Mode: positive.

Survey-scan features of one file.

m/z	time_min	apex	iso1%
258.895	11.42	6.1e0	-
524.309	11.42	5.6e0	-
452.241	11.43	2.9e1	-
112.516	11.43	1.7e1	-
635.198	11.44	2.8e1	-
568.227	11.45	1.6e1	-
113.018	11.45	1.3e1	-
154.985	11.45	1.3e1	-
286.112	11.45	6.1e0	-
539.781	11.46	3.0e0	-
533.336	11.47	9.8e0	-
165.992	11.47	9.1e0	-
261.224	11.48	3.0e1	-
532.346	11.49	2.3e1	-
568.237	11.49	1.9e1	-
546.371	11.49	1.4e1	-
158.002	11.49	1.3e1	-
125.966	11.49	5.1e0	-
117.963	11.50	1.1e1	-
461.157	11.50	6.1e0	-
354.276	11.52	2.7e1	-
100.014	11.53	1.1e1	-
101.072	11.54	1.4e1	-
101.508	11.54	8.1e0	-
337.273	11.55	3.6e1	-
130.007	11.55	9.1e0	-
560.368	11.55	9.1e0	-
100.506	11.56	3.9e1	-
111.984	11.57	1.6e1	-
141.964	11.58	3.9e1	-
139.985	11.58	3.2e1	-
112.519	11.58	1.4e1	-
154.989	11.60	1.6e1	-
101.010	11.60	5.1e0	-
143.957	11.61	2.4e1	-
145.959	11.61	1.4e1	-
500.264	11.61	7.1e0	-
115.964	11.63	1.9e1	-
113.016	11.63	1.9e1	-
112.961	11.63	8.7e0	-
309.212	11.63	5.1e0	-
241.197	11.63	4.1e0	-
101.069	11.64	1.4e1	-
144.978	11.65	8.1e0	-
633.204	11.66	9.1e0	-
130.011	11.66	7.1e0	-
538.265	11.66	6.1e0	-
143.038	11.66	4.1e0	-
241.880	11.67	1.4e1	-
508.275	11.67	9.0e0	-
169.976	11.68	1.1e1	-
560.184	11.68	1.0e1	-
125.971	11.68	7.1e0	-
114.074	11.68	7.1e0	-
336.265	11.69	1.6e1	-
142.992	11.69	1.2e1	-
110.522	11.70	7.8e0	-
115.965	11.71	2.3e1	-
532.337	11.72	1.6e1	-
112.521	11.72	1.6e1	-
101.075	11.72	1.4e1	-
100.010	11.72	1.1e1	-
143.962	11.73	2.8e1	-
114.974	11.73	1.2e1	-
596.315	11.74	6.1e0	-
116.971	11.74	5.1e0	-
303.894	11.75	7.1e0	-
471.244	11.76	1.6e1	-
102.125	11.78	6.1e0	-
489.263	11.79	2.5e1	-
433.242	11.79	1.2e1	-
568.228	11.79	1.0e1	-
529.258	11.79	7.1e0	-
184.987	11.80	3.6e1	-
261.227	11.80	2.1e1	-
140.962	11.80	1.0e1	-
522.284	11.80	4.1e1	-
241.885	11.80	1.4e1	-
269.177	11.80	3.0e0	-
113.514	11.80	3.0e0	-
101.509	11.81	9.1e0	-
337.277	11.82	2.3e1	-
102.030	11.82	6.1e0	-
557.193	11.82	4.1e0	-
110.019	11.83	3.8e1	-
114.020	11.83	5.7e0	-
279.234	11.84	3.9e1	-
113.017	11.84	1.9e1	-
157.999	11.84	1.3e1	-
142.961	11.84	7.2e0	-
130.966	11.85	1.7e1	-
101.072	11.85	1.5e1	-
391.282	11.85	4.1e0	-
156.992	11.86	8.9e0	-
100.960	11.86	5.3e0	-
114.977	11.86	4.7e0	-
186.968	11.87	4.1e1	-
597.303	11.87	1.3e1	-
143.962	11.88	2.9e1	-
111.982	11.88	1.2e1	-
111.518	11.89	2.9e1	-
169.982	11.89	1.0e1	-
156.965	11.89	7.1e0	-
102.088	11.89	5.1e0	-
484.380	11.90	3.6e1	-
528.421	11.90	2.4e1	-
467.359	11.90	1.9e1	-
144.977	11.90	1.3e1	-
280.253	11.90	7.1e0	-
102.511	11.90	5.7e0	-
529.414	11.91	1.0e1	-
117.955	11.91	8.9e0	-
424.359	11.91	3.2e1	-
158.006	11.91	1.9e1	-
651.196	11.91	3.0e0	-
379.306	11.92	3.8e1	-
314.235	11.92	9.1e0	-
572.437	11.92	6.1e0	-
522.292	11.93	3.1e1	-
241.891	11.93	2.0e1	-
100.011	11.93	1.3e1	-
159.968	11.93	1.2e1	-
533.357	11.93	8.6e0	-
245.880	11.93	8.1e0	-
336.295	11.94	3.3e1	-
138.970	11.94	1.3e1	-
440.357	11.95	4.4e1	-
366.329	11.95	4.1e1	-
182.974	11.95	3.0e1	-
380.334	11.96	4.2e1	-
445.310	11.96	3.1e1	-
241.885	11.96	2.6e1	-
411.345	11.96	8.1e0	-
126.975	11.96	3.0e0	-
410.350	11.97	3.6e1	-
130.969	11.97	1.7e1	-
114.970	11.97	7.1e0	-
128.952	11.97	2.7e1	-
117.958	11.97	1.1e1	-
110.521	11.97	6.1e0	-
379.315	11.98	2.8e1	-
455.296	11.98	1.5e1	-
358.260	11.98	1.2e1	-
484.387	11.99	2.5e1	-
130.965	11.99	1.9e1	-
357.265	12.00	4.1e1	-
498.385	12.00	2.3e1	-
468.385	12.00	1.9e1	-
126.964	12.00	5.1e0	-
112.518	12.01	2.3e1	-
139.990	12.02	3.8e1	-
579.294	12.02	3.9e1	-
433.243	12.02	1.6e1	-
138.976	12.03	6.1e0	-
167.994	12.03	4.1e0	-
114.021	12.04	4.6e0	-
357.259	12.05	2.9e1	-
101.072	12.05	1.8e1	-
159.968	12.06	1.1e1	-
111.702	12.06	3.0e0	-
130.968	12.07	1.9e1	-
277.180	12.07	1.2e1	-
100.966	12.07	5.1e0	-
182.205	12.07	4.1e0	-
620.258	12.07	4.1e0	-
379.312	12.08	2.3e1	-
188.991	12.08	7.1e0	-
437.305	12.08	3.0e0	-
440.367	12.08	2.8e1	-
498.412	12.08	1.2e1	-
438.391	12.08	8.1e0	-
114.966	12.08	7.1e0	-
486.398	12.08	3.0e0	-
112.965	12.09	1.1e1	-
367.333	12.09	7.1e0	-
528.414	12.10	1.7e1	-
423.331	12.10	1.3e1	-
114.017	12.10	1.0e1	-
149.951	12.10	8.1e0	-
140.994	12.11	2.7e1	-
241.886	12.11	1.9e1	-
284.910	12.11	7.1e0	-
176.973	12.12	4.1e0	-
410.344	12.13	2.7e1	-
522.359	12.13	4.1e1	-
153.955	12.13	7.6e0	-
185.990	12.13	3.0e0	-
424.373	12.14	2.3e1	-
156.994	12.14	1.0e1	-
164.000	12.14	6.1e0	-
159.968	12.15	1.0e1	-
112.104	12.15	5.1e0	-
533.390	12.15	5.1e0	-
183.971	12.15	4.1e0	-
620.433	12.15	3.0e0	-
401.296	12.16	3.9e1	-
165.990	12.16	1.2e1	-
112.969	12.16	1.1e1	-
124.962	12.16	5.1e0	-
111.521	12.17	3.4e1	-
